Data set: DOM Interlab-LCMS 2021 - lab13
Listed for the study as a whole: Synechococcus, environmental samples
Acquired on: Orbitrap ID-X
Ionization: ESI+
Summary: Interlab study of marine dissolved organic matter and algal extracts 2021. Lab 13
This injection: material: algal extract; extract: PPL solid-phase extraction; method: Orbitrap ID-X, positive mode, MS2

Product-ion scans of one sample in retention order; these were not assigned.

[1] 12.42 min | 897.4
strong (>30%): 313.6 537.9 538.9 299.4 173.5 314.6
medium (5-30%): 520.9 519.9 300.4 281.4 225.3 189.3 133.2 207.3 440.5
weak (<5%): 539.5 245.5 352.5 735.9 165.7 118.7 107.7 144.7 109.1 92.9

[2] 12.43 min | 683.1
strong (>30%): 683.1 313.6
medium (5-30%): 314.6 496.8 485.8 485.8 229.3 495.8 155.2 137.2 235.3 173.5 247.4
weak (<5%): 95.2 666.1 325.6 146.8 184.3 239.5 81.2 109.2 173.3 331.6 156.2 501.0 486.8 612.1 137.2 146.9 146.9 130.0

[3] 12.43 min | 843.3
strong (>30%): 484.9 245.4 313.6 314.6 227.4 483.8 485.9 246.4
medium (5-30%): 228.4 189.3 315.6 125.2 190.3 247.4 97.2 171.3
weak (<5%): 229.4 173.5 126.2 618.1 619.1 619.1 502.9 97.1 127.2

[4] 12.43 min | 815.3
strong (>30%): 455.8 313.6 456.8 217.4
medium (5-30%): 314.6 239.5 218.4 125.2
weak (<5%): 97.2 173.5 473.9 474.9 331.6 95.2 199.3 143.2 109.2 123.2 240.5 257.5

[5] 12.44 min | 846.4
strong (>30%): 314.6 484.9 485.9 313.6 486.9 245.4 246.4 227.4 315.6 228.4 247.4
medium (5-30%): 479.8 650.1 846.3 483.8 125.2 171.3 316.6 311.6 229.4 173.5 189.3 487.9 632.0 248.4 660.0 146.9 620.1 331.9 558.2 291.8 291.8 305.3 183.8 146.8 134.0

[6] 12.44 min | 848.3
strong (>30%): 661.0 662.0 687.1 592.8 173.5
medium (5-30%): 660.0 498.8 688.1 173.5 311.6 429.6 94.4 497.8 593.8 94.5 313.6 347.4 591.8 94.4 348.4 94.5 405.5 406.5 430.6 366.5
weak (<5%): 499.8 454.9 287.4 285.9 585.1 266.3 97.1 316.1 114.1 89.0

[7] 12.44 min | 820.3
strong (>30%): 820.3
medium (5-30%): 660.0 661.0 173.5 563.8
weak (<5%): 173.5 497.8 313.6 658.1 564.8 659.1 405.5 401.6 91.3 91.1 820.4 91.1 696.1 820.4 311.6 624.1 595.0 91.3 275.5 461.7 260.6 188.8 234.0 141.1

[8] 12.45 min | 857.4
strong (>30%): 313.6 497.9 498.9 259.4 314.6
medium (5-30%): 260.4 822.3 857.4 139.2 239.5 149.2 173.5 121.2 498.8
weak (<5%): 146.9 484.9 259.4 497.8 312.5 227.4 838.8 631.1 146.8 480.9 445.3 475.7 95.2 185.3 373.4 171.6 125.2 139.0 133.0 185.1 142.9 110.1

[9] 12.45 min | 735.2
strong (>30%): 311.6 537.9 301.5 538.9
medium (5-30%): 245.4 312.6 302.5 121.2 227.4 163.3 135.3
weak (<5%): 139.2 246.4 181.3 95.2 185.3 173.5 237.5

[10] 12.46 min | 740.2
strong (>30%): 740.2
medium (5-30%): 495.8 496.8 485.7 267.4
weak (<5%): 173.5 740.0 486.7 311.6 313.6 577.9 97.1

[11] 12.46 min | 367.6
strong (>30%): 217.4 367.6 235.4 95.2 69.1 335.5 81.2 109.2 299.5 83.2 133.2 173.5 97.2 161.3
medium (5-30%): 135.3 121.2 327.4

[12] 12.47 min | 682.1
strong (>30%): 682.1
medium (5-30%): 495.8 496.8 209.3
weak (<5%): 427.6 173.5 311.6 519.8 91.1 681.9

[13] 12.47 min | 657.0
strong (>30%): 657.0
medium (5-30%): 497.8 182.3
weak (<5%): 498.8 173.5 173.5 400.6 313.6 516.8 515.8 95.2 494.8 97.1 504.5 185.2 291.0 505.4 262.7 551.3 83.0 118.0

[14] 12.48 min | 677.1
strong (>30%): 481.8 311.6 245.4 227.4 480.8
medium (5-30%): 189.3 125.2 171.3 243.4 97.2 312.6 498.9 479.8 81.2
weak (<5%): 95.2 313.6 123.2 244.4 483.9 121.2 169.3 502.0 482.9 499.9 662.1

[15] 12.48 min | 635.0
strong (>30%): 454.8 313.6 142.2 455.8
medium (5-30%): 173.5 125.2 216.3 314.6 143.2 89.1 96.2
weak (<5%): 515.8 124.2 95.2 436.8 635.1 114.2 81.2 199.3 109.2 143.2 635.2 289.9 518.4 220.8 342.2 155.0

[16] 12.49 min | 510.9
strong (>30%): 313.6 331.6
medium (5-30%): 314.6 239.5 95.2 332.6 71.2 109.2
weak (<5%): 81.2 83.2 85.2 240.5 97.2 123.2 298.6 257.5 475.8

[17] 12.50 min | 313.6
strong (>30%): 313.6
medium (5-30%): 71.2 95.2 85.2 83.2 81.2 109.2 173.5 97.2 67.1 69.1
weak (<5%): 239.5 313.5 313.7 91.1 173.5 257.5 112.1 158.8 120.1 191.1 80.0 200.2 106.9

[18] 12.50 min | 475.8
strong (>30%): 313.6 475.8 475.8 85.1 459.7
medium (5-30%): 239.5 97.1 173.5 95.2 109.2 91.1 81.2 475.9 127.2 173.5 83.2 85.2 71.2 314.6 475.9 85.1 183.2 97.2 69.1 257.5 251.4 475.9 412.3 440.4 289.8 402.0 264.1 289.8 118.1

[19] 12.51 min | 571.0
strong (>30%): 227.4 89.1 133.2 371.6 571.0
medium (5-30%): 173.5 177.3 228.4 372.6 327.5 130.2 221.4
weak (<5%): 570.9 235.4 283.5 217.4 109.2 87.1 292.9 553.9 402.2 489.8 217.2 174.1 115.0 73.1 104.9

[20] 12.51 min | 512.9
strong (>30%): 327.5 89.1 133.2
medium (5-30%): 315.6 177.3 328.5 314.6 512.9 313.6 283.5 495.9 95.2 71.2 477.8 134.2 333.6 332.6 109.2 173.5 146.9
weak (<5%): 513.0 512.8 496.9 146.8 146.8 423.9 148.1 94.0 146.8 260.9 146.8 184.9

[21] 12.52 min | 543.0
strong (>30%): 89.1 133.2 525.9 543.0
medium (5-30%): 526.9 177.3 85.2 173.5 243.5 371.6 71.2 130.2 327.5 287.5 507.8 117.2 134.2 542.8 97.2 90.2 95.2
weak (<5%): 542.9 347.0 486.7 522.1 511.8 288.4 247.1 227.2 128.8 93.1 96.1

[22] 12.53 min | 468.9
strong (>30%): 283.5 89.1 133.2
medium (5-30%): 177.3 451.8 284.5 239.4 314.6
weak (<5%): 195.3 130.2 468.9 146.9 71.2 87.1 109.2 155.2 134.2 146.9 452.8 291.5 146.8 151.2 146.8 423.7 103.1 222.8 90.2 234.0 373.4 78.9

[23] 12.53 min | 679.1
strong (>30%): 311.6 481.8 245.4 227.4 482.8
medium (5-30%): 189.3 312.6 125.2 97.2 246.4 228.4 171.3
weak (<5%): 173.5 107.2 81.2 83.2 237.5 135.3 499.9

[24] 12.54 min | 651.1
strong (>30%): 453.8 311.6 217.4 454.8
medium (5-30%): 312.6 125.2 97.2 237.5 218.4 379.7
weak (<5%): 173.5 83.2 219.4 135.3 121.2 95.2 81.2 107.2 471.8 199.3 361.7 651.1

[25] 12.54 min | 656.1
strong (>30%): 656.1
medium (5-30%): 495.8 401.6
weak (<5%): 496.8 173.5 311.6 402.6 185.2 656.2 127.2 85.1 97.1

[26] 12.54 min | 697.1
strong (>30%): 313.6 499.9 500.9 243.4
medium (5-30%): 261.4 314.6 151.2 123.2 225.3 495.8 95.2 187.3 169.3 481.8 81.2
weak (<5%): 244.4 141.2 262.4 697.1 482.8 311.6 109.2 437.8 498.8 146.8 499.9 590.9 137.2 287.0

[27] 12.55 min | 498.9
strong (>30%): 89.1 133.2 481.9
medium (5-30%): 177.3 482.9 498.9 327.5 173.5 71.2 283.5 85.2 243.5 311.6 130.2 287.5 87.1 245.4 189.3 95.2
weak (<5%): 437.8 482.9 463.8 221.2

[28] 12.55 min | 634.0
strong (>30%): 311.6 453.8 217.4
medium (5-30%): 454.8 173.5 81.2 125.2 312.6 97.2 437.8 618.0 95.2 121.2 201.3 135.3 89.1 237.5 219.4 143.2 133.2
weak (<5%): 634.1 634.0 187.1 379.7 417.4 355.4 459.6 394.2 396.4 471.0 358.4 102.0 198.9 287.0 131.1 122.9

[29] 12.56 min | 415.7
strong (>30%): 137.2 415.7
weak (<5%): 138.2 85.1 95.2 137.2 173.5 109.2 137.2 81.2 138.2

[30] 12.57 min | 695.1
strong (>30%): 313.6 497.8
medium (5-30%): 498.8 167.2 241.3 314.6 259.4 173.5 355.6 185.3 139.2 695.2
weak (<5%): 125.2 695.3 137.2 242.4 495.8 143.2 245.4 356.6 239.5 97.2 479.8 416.7 91.0 100.1 273.9 608.1 348.2 139.8 465.2 569.0

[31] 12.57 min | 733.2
strong (>30%): 89.1 311.6 299.4 133.2 535.9 547.9 733.3 536.9
medium (5-30%): 177.3 312.6 173.5 300.5 548.9 225.3 161.3 87.1 121.2 281.4 189.3 733.2 313.6 175.3
weak (<5%): 555.0 503.8 139.1 102.9 117.0

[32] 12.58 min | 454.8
strong (>30%): 437.8 89.1 133.2
medium (5-30%): 283.5 177.3 85.2 71.2 243.5 438.8 173.5 239.4 454.8 130.2 97.2 287.5
weak (<5%): 195.3 173.5 73.1 83.2 437.8 393.7 307.4 454.7

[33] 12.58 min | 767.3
strong (>30%): 313.6 570.0 313.5 173.5 331.5
medium (5-30%): 571.0 767.3 314.6 295.4 605.1 239.4 551.9 229.4 606.1 109.2 173.3 314.5 147.3 552.9 221.3
weak (<5%): 155.3 274.5 332.5 767.2 397.7 277.3 303.9 698.4 459.8 411.8 255.1 121.9 147.0 121.9 127.9

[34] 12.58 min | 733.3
strong (>30%): 89.1 133.2 547.9 733.3 311.6
medium (5-30%): 177.3 299.4 535.9 548.9 536.9 87.1 312.6 221.4 733.2 134.2 130.2 131.2 300.5
weak (<5%): 90.2 555.0 146.8 309.5 503.8 313.6 173.5 716.2 146.9 146.8 217.8 357.2 361.8 605.6 91.9

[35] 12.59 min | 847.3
strong (>30%): 621.1 622.1 290.5
medium (5-30%): 382.6 313.6 847.3 308.5 291.5 383.6
weak (<5%): 364.6 590.9 314.6 309.5 591.9 173.5 510.8 365.6 830.3 664.2 621.1 608.9 604.1 622.1

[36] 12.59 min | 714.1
strong (>30%): 714.1
medium (5-30%): 443.6 173.5 511.8
weak (<5%): 495.8 512.8 444.6 303.4 497.8 313.6 539.0 459.6 245.4 551.9 496.8 656.1 95.2 243.3 517.8 675.7 531.4 359.0 444.7 246.0 112.8

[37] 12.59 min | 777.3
strong (>30%): 133.2 89.1 777.3 591.9 177.3 592.9
medium (5-30%): 313.6 87.1 309.5 221.4 175.3 314.6 146.8 146.9 130.2 173.5 134.2
weak (<5%): 293.2 681.9 265.4 485.9 483.1 421.3 153.2 742.2 775.3 90.2 123.2 146.8 109.8 94.0

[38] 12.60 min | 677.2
strong (>30%): 284.6 460.8 677.2
medium (5-30%): 482.9 501.0 461.8 266.5 285.6 326.6 483.9 442.8 95.2 502.0 254.5 141.2 367.7 236.3 109.2
weak (<5%): 81.2 158.2 240.5 173.5 85.1 97.2 424.7 83.2 267.6 659.1 159.2 218.3 327.6 176.2 464.9 443.8 479.8 113.1

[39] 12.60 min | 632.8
strong (>30%): 415.4 359.4 223.3 285.3 355.4 314.6 371.5 357.4 313.6 345.3 416.4 431.5
medium (5-30%): 299.4 225.3 360.4 91.1 356.4 301.3 372.5 173.5 563.6 358.4 432.5 419.4 283.3 475.5 286.3 281.3 341.4 224.3 297.4 114.2 564.6 149.2 476.5 269.2

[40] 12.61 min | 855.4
strong (>30%): 311.6 259.4 495.9 496.9 312.6
medium (5-30%): 203.3 260.4 125.2 227.4 189.3 97.2
weak (<5%): 237.5 153.2 481.8 107.2 121.2 95.2 204.3 173.5 514.9 855.4 513.9 482.8 630.1 820.3
